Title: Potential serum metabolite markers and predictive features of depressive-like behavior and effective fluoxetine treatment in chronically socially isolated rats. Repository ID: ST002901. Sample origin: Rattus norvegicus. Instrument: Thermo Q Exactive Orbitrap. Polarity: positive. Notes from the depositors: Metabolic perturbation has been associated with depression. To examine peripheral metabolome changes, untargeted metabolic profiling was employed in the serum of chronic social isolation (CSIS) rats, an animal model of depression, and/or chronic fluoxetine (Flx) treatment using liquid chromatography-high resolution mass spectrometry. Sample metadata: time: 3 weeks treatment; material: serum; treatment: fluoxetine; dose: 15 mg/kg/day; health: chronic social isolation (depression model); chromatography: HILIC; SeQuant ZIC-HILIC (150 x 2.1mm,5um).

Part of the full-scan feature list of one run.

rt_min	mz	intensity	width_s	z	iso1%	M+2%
3.45	267.1334	1.3e5	16	-	-	-
3.45	777.5197	1.0e5	13	-	-	-
3.45	170.0809	5.1e4	19	-	-	-
3.51	284.3304	1.1e6	13	1	14	-
3.51	219.1738	4.6e5	29	1	18	-
3.51	250.4583	3.3e5	16	-	-	-
3.51	350.2678	1.6e5	19	-	-	-
3.51	79.0501	1.6e5	13	-	-	-
3.51	228.1951	1.5e5	16	-	-	-
3.51	270.3143	9.9e4	13	-	-	-
3.51	403.2403	9.5e4	13	-	-	-
3.51	124.0392	7.0e4	23	-	-	-
3.51	132.0553	5.0e4	16	-	-	-
3.56	206.0727	1.4e6	10	-	-	-
3.56	144.9819	1.2e6	19	1	5	-
3.56	210.0571	1.2e6	13	-	-	-
3.56	103.0630	1.0e6	16	-	-	-
3.56	102.0636	5.5e5	19	-	-	-
3.56	208.0696	3.2e5	16	-	-	-
3.56	102.0912	2.5e5	19	-	-	-
3.56	209.0628	2.2e5	13	-	-	-
3.56	248.0832	2.1e5	16	-	-	-
3.56	123.0551	1.7e5	45	-	-	-
3.56	102.0548	7.1e4	19	-	-	-
3.61	104.1068	1.3e6	13	-	-	-
3.61	253.0480	1.3e6	19	-	-	-
3.61	363.2090	8.4e5	13	-	-	-
3.61	139.0499	7.8e5	16	-	-	-
3.61	74.0963	5.0e5	55	-	-	-
3.61	86.0962	4.8e5	26	-	-	-
3.61	488.0629	3.2e5	19	-	-	-
3.61	370.3670	2.0e5	23	-	-	-
3.61	471.0359	1.8e5	16	-	-	-
3.61	390.3351	1.6e5	23	-	-	-
3.61	123.0852	1.1e5	26	-	-	-
3.61	194.1174	7.4e4	23	-	-	-
3.67	121.0282	1.1e6	16	-	-	-
3.67	196.0600	5.7e5	10	-	-	-
3.67	244.1903	4.0e5	19	-	-	-
3.67	242.2834	2.9e5	10	-	-	-
3.67	294.0630	2.4e5	13	-	-	-
3.67	244.0270	2.4e5	13	-	-	-
3.67	88.0755	1.4e5	29	-	-	-
3.67	174.1275	1.2e5	26	-	-	-
3.72	151.0611	6.3e5	19	-	-	-
3.72	83.0643	1.4e5	13	-	-	-
3.78	150.0547	7.5e5	16	-	-	-
3.78	168.0651	5.6e5	16	-	-	-
3.78	144.0653	4.8e5	16	-	-	-
3.78	122.0962	1.6e5	49	-	-	-
3.83	148.0423	4.3e5	16	-	-	-
3.83	67.0417	2.3e5	164	-	-	-
3.88	221.0734	1.1e6	16	-	-	-
3.88	228.2687	8.3e5	13	-	-	-
3.88	118.0649	5.8e5	23	-	-	-
3.88	254.0930	5.6e5	10	-	-	-
3.88	480.1896	5.4e5	13	-	-	-
3.88	79.0529	4.1e5	13	-	-	-
3.88	191.0629	3.7e5	29	-	-	-
3.94	103.0532	9.8e5	13	-	-	-
3.94	224.1034	8.9e5	16	-	-	-
3.94	77.0377	8.8e5	16	-	-	-
3.94	71.9895	8.2e5	16	-	-	-
3.94	220.1029	7.8e5	16	-	-	-
3.94	105.0690	7.8e5	16	-	-	-
3.94	529.2290	6.3e5	10	-	-	-
3.94	205.0778	5.5e5	13	-	-	-
3.94	257.1124	4.6e5	20	-	-	-
3.94	121.0881	3.2e5	10	-	-	-
3.94	130.0649	2.0e5	26	-	-	-
3.94	91.9504	2.0e5	20	-	-	-
3.94	131.0725	1.5e5	20	-	-	-
3.99	90.0548	7.7e5	20	-	-	-
3.99	112.0505	4.4e5	26	-	-	-
3.99	154.0608	2.9e5	20	-	-	-
3.99	103.0513	2.5e5	13	-	-	-
3.99	91.0531	1.6e5	16	-	-	-
4.05	83.0576	5.4e5	36	-	-	-
4.05	60.0446	5.0e5	29	-	-	-
4.05	181.0528	2.5e5	29	-	-	-
4.10	165.0464	1.5e6	16	-	-	-
4.10	219.0944	1.4e6	10	-	-	-
4.10	151.0307	1.3e6	10	-	-	-
4.10	115.0535	1.0e6	10	-	-	-
4.10	60.0230	9.6e5	10	-	-	-
4.10	129.0697	9.0e5	10	-	-	-
4.10	141.0100	7.5e5	10	-	-	-
4.10	140.0260	6.6e5	10	-	-	-
4.10	191.0433	6.1e5	10	-	-	-
4.10	168.0807	5.3e5	10	-	-	-
4.10	116.0613	5.1e5	10	-	-	-
4.10	143.0855	4.8e5	10	-	-	-
4.10	356.3508	4.8e5	10	-	-	-
4.10	144.0931	3.5e5	10	-	-	-
4.10	138.9943	3.2e5	10	-	-	-
4.10	137.0142	2.6e5	10	-	-	-
4.10	143.0071	2.5e5	10	-	-	-
4.10	172.0879	2.5e5	10	-	-	-
4.10	101.0375	2.4e5	10	-	-	-
4.10	248.0839	2.1e5	13	-	-	-
